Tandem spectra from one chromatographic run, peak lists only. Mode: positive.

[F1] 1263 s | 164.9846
68.9823=36 | 86.9929=47 | 101.0084=115 | 104.9635=56 |
105.0035=146 | 118.9794=33 | 119.0191=1000 | 122.9743=42 |
123.0139=38 | 132.9582=21 | 133.0347=391 | 136.9902=22 |
137.0297=347 | 151.0453=107

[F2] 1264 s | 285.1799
79.9758=28 | 81.0699=30 | 285.1811=1000

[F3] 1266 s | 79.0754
61.0108=338 | 62.0187=85 | 62.9901=36 | 63.9979=1000

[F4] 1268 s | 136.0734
91.0542=409 | 118.9038=241 | 121.0888=249 | 136.0758=1000

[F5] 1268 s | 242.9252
62.9820=275 | 105.0334=240 | 106.9509=1000 | 155.1605=179 |
180.0635=520 | 197.0900=224 | 228.2719=226

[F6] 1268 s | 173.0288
116.9663=54 | 130.9820=97 | 144.9977=105 | 156.9978=58 |
159.0133=1000 | 173.0291=267

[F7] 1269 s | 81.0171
53.0389=12 | 54.0422=15 | 63.0067=207 | 64.0144=52 |
64.9859=20 | 65.9937=606 | 79.0544=30 | 81.0172=1000

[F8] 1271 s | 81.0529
54.0422=8 | 63.0066=114 | 64.0145=23 | 64.9859=13 |
65.9937=314 | 79.0543=15 | 81.0529=1000

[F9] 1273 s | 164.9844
86.9930=57 | 101.0084=103 | 104.9635=65 | 105.0035=108 |
119.0191=1000 | 122.9740=22 | 123.0140=25 | 132.9779=23 |
133.0347=319 | 137.0297=287 | 150.9690=20 | 151.0456=100

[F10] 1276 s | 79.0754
61.0108=346 | 62.0186=82 | 62.9901=35 | 63.9979=1000

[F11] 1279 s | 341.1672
54.9050=21 | 90.9767=294 | 175.1143=23 | 184.7994=21 |
265.9626=23 | 273.1802=1000 | 296.2959=22 | 332.2628=26 |
341.1721=95

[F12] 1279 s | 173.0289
116.9664=51 | 130.9821=102 | 144.9977=99 | 155.0705=26 |
156.9978=71 | 159.0134=1000 | 173.0291=262

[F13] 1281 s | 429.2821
91.9354=5 | 207.0921=23 | 317.0323=8 | 387.2340=30 |
397.2915=6 | 429.2829=1000

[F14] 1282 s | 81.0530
54.0423=7 | 63.0067=106 | 64.0145=28 | 64.9859=12 |
65.9937=302 | 79.0543=17 | 81.0529=1000

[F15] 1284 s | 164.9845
68.9823=38 | 78.9939=21 | 86.9929=58 | 91.0241=25 |
101.0087=109 | 104.9635=53 | 105.0035=104 | 118.9794=33 |
119.0192=1000 | 123.0139=30 | 133.0348=323 | 137.0298=336 |
150.9689=39 | 151.0452=92

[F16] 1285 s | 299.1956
62.9819=25 | 71.0857=19 | 78.9297=24 | 185.1383=24 |
209.2369=56 | 255.1336=31 | 299.1964=1000

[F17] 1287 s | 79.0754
61.0109=337 | 62.0187=84 | 62.9901=37 | 63.9979=1000

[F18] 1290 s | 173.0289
111.0443=21 | 116.9663=50 | 130.9821=98 | 144.9978=98 |
155.0704=22 | 156.9977=63 | 159.0134=1000 | 173.0292=267

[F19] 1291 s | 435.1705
90.9768=259 | 299.1958=1000

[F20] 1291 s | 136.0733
96.0376=307 | 136.0757=1000

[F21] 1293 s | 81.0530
54.0423=8 | 63.0067=105 | 64.0145=25 | 64.9860=9 |
65.9937=317 | 79.0543=18 | 81.0530=1000

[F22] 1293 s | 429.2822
51.9707=5 | 62.9820=7 | 81.1070=5 | 103.9299=5 |
133.9146=7 | 195.1486=11 | 207.0918=23 | 227.8156=6 |
242.0081=5 | 274.7368=5 | 310.2816=6 | 324.2200=6 |
325.3290=6 | 326.3336=8 | 342.9471=6 | 359.0286=8 |
387.2359=45 | 429.2826=1000

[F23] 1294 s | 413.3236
80.9478=10 | 90.9768=18 | 171.0055=41 | 189.0161=65 |
287.1963=6 | 301.1412=140 | 395.9072=5 | 413.3241=1000

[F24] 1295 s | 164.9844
68.9825=21 | 86.9929=70 | 90.9477=20 | 101.0085=139 |
104.9636=62 | 105.0035=130 | 118.9797=20 | 119.0191=1000 |
122.9740=32 | 123.0141=26 | 133.0347=337 | 137.0297=276 |
150.9689=33 | 151.0455=85

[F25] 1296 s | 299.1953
57.0290=63 | 57.0702=117 | 71.8800=68 | 90.0295=88 |
147.1167=63 | 208.9840=80 | 208.9941=152 | 268.9044=76 |
299.1966=1000

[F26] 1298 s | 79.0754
61.0108=339 | 62.0187=87 | 62.9901=38 | 63.9979=1000

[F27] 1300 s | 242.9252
61.9487=129 | 83.0311=144 | 83.9129=130 | 89.9131=160 |
97.0404=136 | 105.0337=258 | 106.9508=1000 | 129.8975=144 |
180.0633=209

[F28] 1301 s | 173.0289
116.9664=59 | 130.9821=91 | 144.9977=85 | 155.0706=22 |
156.9978=68 | 159.0134=1000 | 173.0292=283

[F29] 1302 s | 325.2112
56.9049=15 | 91.9276=17 | 93.0287=16 | 142.9388=445 |
176.1437=16 | 180.1259=15 | 189.1895=14 | 205.8136=16 |
233.1651=17 | 249.1103=17 | 261.0586=15 | 318.7093=18 |
325.2126=1000

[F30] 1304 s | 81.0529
53.0389=7 | 54.0422=8 | 63.0067=111 | 64.0145=27 |
64.9859=15 | 65.9937=334 | 79.0544=22 | 81.0530=1000

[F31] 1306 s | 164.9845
68.9824=21 | 86.9929=60 | 101.0085=126 | 104.9636=56 |
105.0035=162 | 119.0192=1000 | 119.0859=32 | 123.0141=35 |
133.0348=304 | 137.0298=340 | 151.0455=100

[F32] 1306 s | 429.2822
61.9845=5 | 207.0920=35 | 209.2471=10 | 222.9077=6 |
359.0278=7 | 387.2357=35 | 429.2823=1000

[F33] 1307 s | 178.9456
52.9023=20 | 60.0829=20 | 62.9820=35 | 134.9187=21 |
148.9353=794 | 165.0071=56 | 178.9460=1000

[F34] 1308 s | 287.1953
62.9820=61 | 70.0634=56 | 74.0617=55 | 74.9241=52 |
78.0283=76 | 203.9377=60 | 215.1261=67 | 287.1971=1000

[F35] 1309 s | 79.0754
61.0108=340 | 62.0187=85 | 62.9901=35 | 63.9979=1000

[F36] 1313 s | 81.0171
54.0422=14 | 63.0067=212 | 64.0145=45 | 64.9859=22 |
65.9937=621 | 79.0544=31 | 81.0172=1000

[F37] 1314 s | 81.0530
54.0423=7 | 63.0067=106 | 64.0145=24 | 64.9860=10 |
65.9937=303 | 79.0543=18 | 81.0530=1000

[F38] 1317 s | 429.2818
90.9770=8 | 91.0574=9 | 127.9294=6 | 207.0919=24 |
359.0280=6 | 359.1048=6 | 387.2355=39 | 404.1208=5 |
409.8283=6 | 429.2824=1000

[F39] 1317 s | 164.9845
62.9819=22 | 68.9824=32 | 86.9930=91 | 91.0243=23 |
95.0858=46 | 101.0086=116 | 104.9637=42 | 105.0035=77 |
109.1015=41 | 118.9626=23 | 119.0192=1000 | 119.0860=25 |
123.0143=40 | 133.0348=334 | 137.0297=251 | 137.0601=28 |
137.0959=27 | 147.0805=21 | 148.0613=20 | 150.9692=24 |
151.0453=76

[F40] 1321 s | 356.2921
53.9148=69 | 62.9239=56 | 142.9389=66 | 151.1474=55 |
155.0501=69 | 156.9690=57 | 202.0361=66 | 237.0831=57 |
261.1500=68 | 327.7583=58 | 330.3026=63 | 356.2876=1000

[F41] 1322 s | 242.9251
73.9526=180 | 94.1170=166 | 98.0660=174 | 106.9508=1000 |
152.0536=167 | 180.0637=279 | 181.1433=175 | 208.9408=183 |
208.9507=360 | 233.1524=192

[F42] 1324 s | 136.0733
55.9359=239 | 71.9045=200 | 136.0759=1000

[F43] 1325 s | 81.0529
54.0422=9 | 63.0067=116 | 64.0145=27 | 64.9858=13 |
65.9937=333 | 79.0543=16 | 81.0530=1000

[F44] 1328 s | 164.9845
68.9822=32 | 86.9929=54 | 95.0856=21 | 101.0085=131 |
104.9636=36 | 105.0035=109 | 119.0191=1000 | 133.0348=295 |
136.9896=21 | 137.0297=303 | 151.0454=79

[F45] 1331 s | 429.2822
83.0173=5 | 91.0575=7 | 168.1335=6 | 188.9663=6 |
207.0918=31 | 297.8028=7 | 326.2256=6 | 351.8109=6 |
359.0287=10 | 377.0607=7 | 387.2348=40 | 429.2827=1000

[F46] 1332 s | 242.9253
101.1219=201 | 106.9507=1000 | 110.8528=218 | 140.0477=201 |
176.9794=208 | 180.0637=363 | 183.0020=206 | 231.8049=211

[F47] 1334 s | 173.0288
111.0442=22 | 116.9663=56 | 130.9821=89 | 144.9978=100 |
156.9978=57 | 159.0134=1000 | 173.0292=288

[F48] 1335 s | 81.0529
54.0423=7 | 63.0067=126 | 64.0145=26 | 64.9859=12 |
65.9937=357 | 79.0544=16 | 81.0530=1000

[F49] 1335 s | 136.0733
136.0218=1000 | 136.0620=177 | 136.0759=72 | 136.1123=144

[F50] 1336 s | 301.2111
119.1227=32 | 151.8724=31 | 164.9217=36 | 187.1019=31 |
189.0169=51 | 224.8138=34 | 240.2160=31 | 255.1576=33 |
263.7946=32 | 278.2780=28 | 301.2136=1000

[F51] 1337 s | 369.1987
90.9768=204 | 95.0857=40 | 109.1014=28 | 135.1171=36 |
147.1171=42 | 161.1332=39 | 207.9279=22 | 301.2116=1000 |
324.3261=26 | 327.0787=53 | 369.2026=35

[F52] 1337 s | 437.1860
90.9768=456 | 301.2114=1000

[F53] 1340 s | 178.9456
62.9820=41 | 102.9347=24 | 128.0075=25 | 146.9951=21 |
148.9353=733 | 165.0068=39 | 178.9460=1000

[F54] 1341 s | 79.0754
61.0109=341 | 62.0187=82 | 62.9901=34 | 63.9979=1000

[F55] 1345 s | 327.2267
57.0701=15 | 71.0856=9 | 89.0598=22 | 89.9682=7 |
117.1433=8 | 133.0864=13 | 178.9459=18 | 211.8477=11 |
327.2273=1000

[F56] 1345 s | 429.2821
58.0522=6 | 86.1082=7 | 207.0916=27 | 213.8332=7 |
214.8770=7 | 227.0282=8 | 281.9566=8 | 308.8346=8 |
317.0316=9 | 337.0214=7 | 355.8137=7 | 387.2362=44 |
427.3046=8 | 429.2826=1000

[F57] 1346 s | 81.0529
63.0067=121 | 64.0145=25 | 64.9859=15 | 65.9937=344 |
79.0543=19 | 81.0530=1000

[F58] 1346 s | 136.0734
82.0033=211 | 119.8601=201 | 136.0760=1000

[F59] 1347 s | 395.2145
90.9768=146 | 122.9251=28 | 178.9462=26 | 327.1008=191 |
327.2274=1000

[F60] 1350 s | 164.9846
86.9928=64 | 101.0085=132 | 103.0592=22 | 104.9634=44 |
105.0034=112 | 118.9799=33 | 119.0191=1000 | 123.0140=28 |
133.0348=323 | 137.0299=276 | 150.9692=21 | 151.0454=88

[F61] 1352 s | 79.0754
61.0108=339 | 62.0187=83 | 62.9901=35 | 63.9979=1000

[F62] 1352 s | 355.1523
53.9882=15 | 57.0701=29 | 58.9040=17 | 71.0858=17 |
73.0467=23 | 78.9281=14 | 84.9728=15 | 91.0575=59 |
95.0855=21 | 97.8933=15 | 113.9543=18 | 142.9388=513 |
285.0097=31 | 304.8961=15 | 355.1526=1000

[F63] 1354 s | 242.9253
60.0633=134 | 62.9819=195 | 64.9889=119 | 93.8836=125 |
105.0336=176 | 106.9507=1000 | 180.0634=373 | 197.0906=167

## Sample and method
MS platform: Q Exactive HF
Study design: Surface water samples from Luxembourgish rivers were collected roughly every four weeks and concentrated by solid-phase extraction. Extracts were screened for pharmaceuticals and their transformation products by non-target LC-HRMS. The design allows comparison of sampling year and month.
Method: LC-HRMS Q Exactive HF, positive mode
Extract: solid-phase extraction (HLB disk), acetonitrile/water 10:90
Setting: river, Luxembourg monitoring
Material: river surface water
Data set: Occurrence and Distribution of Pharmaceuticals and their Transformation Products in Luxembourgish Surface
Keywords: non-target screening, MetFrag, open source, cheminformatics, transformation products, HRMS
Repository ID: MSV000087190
